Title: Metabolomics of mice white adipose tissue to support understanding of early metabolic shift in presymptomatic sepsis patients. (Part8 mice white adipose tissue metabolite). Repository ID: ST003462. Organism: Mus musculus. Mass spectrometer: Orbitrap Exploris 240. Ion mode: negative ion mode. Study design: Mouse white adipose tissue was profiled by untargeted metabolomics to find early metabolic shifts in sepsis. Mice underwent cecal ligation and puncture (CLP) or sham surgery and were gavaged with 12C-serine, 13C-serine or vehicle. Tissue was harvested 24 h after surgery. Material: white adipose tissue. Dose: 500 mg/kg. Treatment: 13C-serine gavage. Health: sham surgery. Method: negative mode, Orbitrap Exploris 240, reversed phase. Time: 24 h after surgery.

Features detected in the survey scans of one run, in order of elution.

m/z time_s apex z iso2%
236.920 764 4.0e4 - -
136.892 764 3.7e4 - -
136.906 764 3.3e4 - -
157.863 765 3.7e4 - -
119.033 765 3.2e4 - -
175.962 766 6.5e4 - -
488.779 766 3.6e4 - -
611.718 766 3.3e4 - -
147.935 766 3.2e4 - -
114.949 766 3.2e4 - -
223.901 767 1.3e5 - -
690.749 767 3.3e4 - -
437.814 767 3.2e4 - -
342.825 768 3.1e4 - -
480.811 768 4.1e4 - -
208.977 768 3.3e4 - -
541.823 768 3.3e4 - -
390.873 769 5.5e4 - -
346.863 769 3.7e4 - -
214.880 769 3.5e4 - -
178.904 770 4.6e4 - -
174.865 770 3.4e4 - -
219.951 770 1.2e5 - -
102.933 770 7.9e4 - -
224.909 770 5.5e4 - -
617.767 770 3.5e4 - -
130.984 770 3.4e4 - -
83.931 771 5.1e4 - -
201.866 771 4.4e4 - -
525.772 771 3.2e4 - -
204.018 772 5.1e4 - -
141.868 772 3.2e4 - -
206.855 772 3.2e4 - -
154.974 772 3.2e4 - -
660.824 772 5.4e4 - -
155.897 772 3.9e4 - -
191.932 772 3.8e4 - -
133.904 772 3.7e4 - -
766.695 772 3.1e4 - -
191.946 773 3.1e4 - -
398.887 774 3.7e4 - -
744.784 774 3.4e4 - -
333.864 774 3.1e4 - -
288.936 774 4.6e4 - -
221.842 774 3.4e4 - -
222.841 775 3.2e4 - -
123.911 775 3.1e4 - -
314.848 776 4.1e4 - -
346.864 776 4.0e4 - -
790.695 776 3.5e4 - -
200.859 776 1.4e5 - -
259.872 776 4.3e4 - -
218.952 776 4.2e4 - -
284.878 776 4.0e4 - -
142.929 776 4.0e4 - -
199.851 776 3.7e4 - -
146.884 776 3.6e4 - -
126.905 776 3.3e4 - -
223.902 777 1.2e5 - -
380.922 777 4.2e4 - -
319.890 777 3.6e4 - -
147.942 777 3.6e4 - -
89.941 777 3.5e4 - -
328.890 777 3.3e4 - -
193.997 777 3.2e4 - -
462.878 778 6.8e4 - -
212.921 778 5.1e4 - -
186.934 778 4.5e4 - -
202.929 778 4.2e4 - -
147.939 778 4.0e4 - -
463.890 778 4.0e4 - -
228.897 778 3.8e4 - -
309.857 778 4.7e4 - -
517.779 778 3.6e4 - -
480.793 778 3.2e4 - -
624.707 779 3.7e4 - -
690.749 779 3.5e4 - -
767.056 779 6.8e4 - -
517.241 779 5.5e4 - -
452.923 779 4.0e4 - -
117.000 779 3.7e4 - -
418.846 779 3.1e4 - -
536.166 780 1.3e5 1 31
458.129 780 7.6e4 - -
487.170 781 1.2e5 - -
526.137 781 6.9e4 - -
492.109 781 6.6e4 - -
490.111 781 6.4e4 - -
620.123 781 6.3e4 - -
528.134 781 6.2e4 - -
542.181 781 5.5e4 - -
452.139 781 4.6e4 - -
168.836 781 3.5e4 - -
385.164 781 3.5e4 - -
559.172 781 3.3e4 - -
748.722 781 3.1e4 - -
429.266 781 1.2e5 - -
219.951 781 1.2e5 - -
756.025 781 1.1e5 1 47
102.934 781 7.5e4 - -
445.239 781 5.5e4 - -
508.171 781 3.8e4 - -
372.900 781 3.8e4 - -
544.818 781 3.4e4 - -
189.940 781 3.2e4 - -
766.053 782 1.6e5 - -
532.151 782 7.4e4 - -
503.156 782 6.5e4 - -
768.055 782 4.8e4 - -
546.195 782 4.7e4 - -
501.155 782 4.4e4 - -
214.880 782 3.6e4 - -
500.155 782 3.6e4 - -
343.894 782 3.3e4 - -
462.168 782 3.2e4 - -
535.169 783 3.8e4 - -
114.949 783 3.4e4 - -
154.974 783 3.2e4 - -
553.876 783 3.1e4 - -
530.792 784 3.6e4 - -
305.870 784 3.3e4 - -
507.876 784 3.3e4 - -
414.851 785 3.4e4 - -
278.890 785 3.3e4 - -
199.887 786 4.5e4 - -
340.203 786 3.4e4 - -
132.923 786 3.3e4 - -
248.922 786 3.2e4 - -
100.953 786 3.1e4 - -
171.947 787 4.3e4 - -
157.863 787 3.1e4 - -
142.929 787 3.1e4 - -
276.896 787 4.8e4 - -
384.874 787 4.5e4 - -
293.179 787 3.4e4 - -
451.808 787 3.3e4 - -
102.934 788 8.9e4 - -
104.929 788 4.6e4 - -
860.677 788 3.9e4 - -
793.690 788 3.6e4 - -
162.933 789 3.9e4 - -
766.695 789 3.3e4 - -
722.794 789 3.1e4 - -
285.853 789 3.9e4 - -
192.890 789 3.3e4 - -
539.826 789 3.1e4 - -
355.849 790 4.2e4 - -
101.981 791 3.1e4 - -
176.949 791 4.3e4 - -
130.984 791 4.1e4 - -
288.936 791 4.0e4 - -
544.819 791 3.5e4 - -
426.829 791 3.4e4 - -
219.951 792 1.2e5 - -
223.901 792 1.1e5 - -
464.803 792 4.1e4 - -
321.872 792 3.5e4 - -
204.897 792 3.3e4 - -
136.906 793 4.5e4 - -
598.854 793 3.9e4 - -
244.884 793 3.6e4 - -
557.871 793 3.6e4 - -
328.891 793 3.6e4 - -
624.708 793 3.4e4 - -
616.768 793 4.1e4 - -
278.889 793 4.1e4 - -
657.716 793 4.0e4 - -
673.742 793 3.8e4 - -
483.791 793 3.6e4 - -
556.720 793 3.6e4 - -
256.921 793 3.2e4 - -
118.993 794 4.4e4 - -
594.838 794 3.9e4 - -
100.953 794 3.2e4 - -
191.932 795 4.5e4 - -
124.891 795 3.7e4 - -
147.939 795 3.6e4 - -
507.876 795 3.6e4 - -
330.827 795 3.3e4 - -
91.912 795 1.8e5 - -
748.724 795 3.4e4 - -
582.881 795 3.3e4 - -
312.837 796 5.4e4 - -
346.864 796 3.9e4 - -
319.890 796 3.7e4 - -
146.884 796 3.5e4 - -
462.878 797 6.3e4 - -
550.800 797 3.8e4 - -
437.814 797 3.6e4 - -
426.829 797 3.5e4 - -
208.977 797 3.1e4 - -
290.890 797 3.5e4 - -
365.884 797 3.3e4 - -
518.832 798 3.7e4 - -
192.890 798 3.1e4 - -
327.906 798 3.1e4 - -
576.863 799 4.5e4 - -
178.904 799 3.8e4 - -
418.846 799 3.2e4 - -
250.884 799 3.9e4 - -
517.779 799 3.8e4 - -
162.934 799 3.8e4 - -
206.855 800 3.5e4 - -
394.818 800 3.2e4 - -
539.826 800 3.2e4 - -
182.902 801 4.0e4 - -
541.824 801 3.5e4 - -
134.988 801 3.5e4 - -
172.894 801 3.2e4 - -
102.934 801 8.1e4 - -
778.711 801 3.8e4 - -
219.951 802 1.1e5 - -
223.901 802 1.3e5 - -
522.776 803 4.2e4 - -
348.839 803 3.8e4 - -
308.864 804 4.4e4 - -
793.691 804 4.3e4 - -
330.827 804 3.5e4 - -
173.876 804 3.3e4 - -
582.881 804 3.2e4 - -
259.872 806 4.3e4 - -
225.798 806 4.2e4 - -
131.944 806 4.1e4 - -
209.919 806 4.0e4 - -
199.851 806 3.8e4 - -
165.894 806 3.8e4 - -
518.832 806 3.7e4 - -
251.915 806 3.5e4 - -
142.929 806 4.6e4 - -
186.934 806 4.5e4 - -
260.902 806 4.2e4 - -
284.878 806 3.8e4 - -
222.841 806 3.7e4 - -
690.750 807 3.9e4 - -
384.874 807 3.8e4 - -
208.977 807 3.6e4 - -
132.923 808 3.5e4 - -
437.814 808 4.0e4 - -
271.874 808 3.8e4 - -
624.707 808 3.7e4 - -
147.939 808 3.3e4 - -
189.889 808 3.3e4 - -
591.762 809 3.3e4 - -
403.850 809 3.2e4 - -
402.851 810 3.4e4 - -
319.890 810 4.3e4 - -
146.884 810 3.7e4 - -
175.962 811 5.8e4 - -
166.994 811 4.8e4 - -
325.907 811 4.1e4 - -
550.799 811 4.0e4 - -
426.829 811 3.9e4 - -
679.705 811 3.4e4 - -
756.740 811 3.4e4 - -
481.793 811 3.2e4 - -
154.974 812 3.8e4 - -
199.887 812 3.6e4 - -
141.936 812 4.0e4 - -
598.855 812 3.6e4 - -
228.897 814 4.0e4 - -
147.935 814 3.7e4 - -
450.843 814 3.5e4 - -
451.807 814 3.5e4 - -
238.858 814 3.3e4 - -
262.858 814 3.2e4 - -
133.907 815 1.9e5 - -
219.951 815 1.3e5 - -
308.863 815 3.7e4 - -
611.718 815 3.2e4 - -
271.874 816 3.7e4 - -
132.923 816 3.8e4 - -
209.919 816 3.7e4 - -
203.074 816 3.6e4 - -
594.838 816 3.4e4 - -
244.884 816 3.1e4 - -
327.906 817 3.9e4 - -
274.859 818 4.7e4 - -
260.902 818 3.6e4 - -
270.971 818 5.4e4 - -
256.921 818 3.7e4 - -
403.849 818 3.2e4 - -
602.765 818 3.2e4 - -
102.934 819 8.1e4 - -
468.817 819 4.5e4 - -
355.850 819 3.4e4 - -
305.870 819 3.1e4 - -
210.867 820 5.4e4 - -
517.779 820 3.7e4 - -
462.877 820 5.7e4 - -
306.908 820 3.1e4 - -
624.708 821 3.8e4 - -
218.952 821 3.7e4 - -
556.720 821 3.6e4 - -
276.896 822 4.1e4 - -
285.853 822 4.1e4 - -
257.919 822 4.7e4 - -
417.848 822 3.5e4 - -
123.911 822 3.3e4 - -
466.795 822 3.2e4 - -
102.934 823 8.3e4 - -
651.732 823 3.2e4 - -
154.974 824 4.5e4 - -
582.881 824 3.5e4 - -
147.942 824 3.6e4 - -
324.846 824 3.4e4 - -
147.939 824 3.3e4 - -
340.203 824 3.2e4 - -
518.831 825 3.8e4 - -
748.723 825 3.5e4 - -
256.868 825 3.4e4 - -
201.866 825 3.3e4 - -
223.901 826 1.4e5 - -
673.743 826 4.0e4 - -
541.824 826 3.5e4 - -
219.951 826 1.3e5 - -
544.819 826 4.3e4 - -
274.960 826 4.3e4 - -
251.938 826 4.1e4 - -
394.817 826 4.0e4 - -
172.894 826 3.7e4 - -
244.884 826 3.4e4 - -
203.074 826 3.4e4 - -
284.878 826 3.1e4 - -
519.778 827 3.9e4 - -
191.946 827 3.3e4 - -
266.896 827 3.2e4 - -
102.934 828 8.1e4 - -
259.872 828 3.6e4 - -
162.934 828 3.5e4 - -
182.902 828 3.4e4 - -
306.859 828 3.2e4 - -
202.929 828 3.1e4 - -
557.814 828 3.2e4 - -
617.767 829 4.0e4 - -
778.710 829 3.7e4 - -
102.957 829 3.7e4 - -
141.936 829 3.5e4 - -
314.848 829 3.4e4 - -
407.879 829 3.4e4 - -
218.868 830 3.5e4 - -
191.932 831 5.1e4 - -
488.808 831 3.7e4 - -
248.922 831 3.5e4 - -
327.906 831 3.2e4 - -
327.831 832 5.3e4 - -
124.891 832 4.0e4 - -
463.891 832 3.7e4 - -
292.883 832 3.1e4 - -
219.951 833 1.2e5 - -
468.816 833 3.6e4 - -
860.677 833 3.8e4 - -
214.880 833 3.8e4 - -
308.864 834 4.9e4 - -
224.909 834 4.3e4 - -
221.843 834 3.5e4 - -
481.793 834 3.1e4 - -
349.903 835 5.0e4 - -
201.866 835 4.4e4 - -
306.908 835 3.5e4 - -
208.922 835 3.4e4 - -
432.182 835 3.3e4 - -
278.889 835 4.9e4 - -
372.901 835 4.1e4 - -
451.808 835 3.7e4 - -
324.908 835 3.4e4 - -
302.874 835 3.4e4 - -
147.935 835 3.2e4 - -
525.772 835 3.1e4 - -
557.871 836 4.1e4 - -
219.951 837 1.1e5 - -
89.941 837 4.2e4 - -
251.915 837 4.1e4 - -
285.853 837 4.0e4 - -
202.929 837 3.8e4 - -
165.894 837 3.8e4 - -
171.947 837 3.4e4 - -
142.929 837 3.3e4 - -
464.803 837 4.5e4 - -
305.870 837 4.0e4 - -
556.791 837 4.0e4 - -
367.877 837 4.0e4 - -
690.750 837 3.6e4 - -
114.949 837 3.2e4 - -
617.768 838 3.9e4 - -
538.802 838 3.3e4 - -
204.974 838 3.3e4 - -
230.905 838 3.1e4 - -
518.831 839 4.2e4 - -
342.825 839 3.8e4 - -
669.750 839 4.3e4 - -
355.849 839 4.2e4 - -
173.876 839 3.7e4 - -
678.797 840 3.1e4 - -
489.826 841 5.1e4 - -
342.854 841 4.7e4 - -
616.768 841 4.1e4 - -
624.707 841 3.8e4 - -
556.720 841 3.4e4 - -
199.887 841 4.0e4 - -
318.798 841 3.8e4 - -
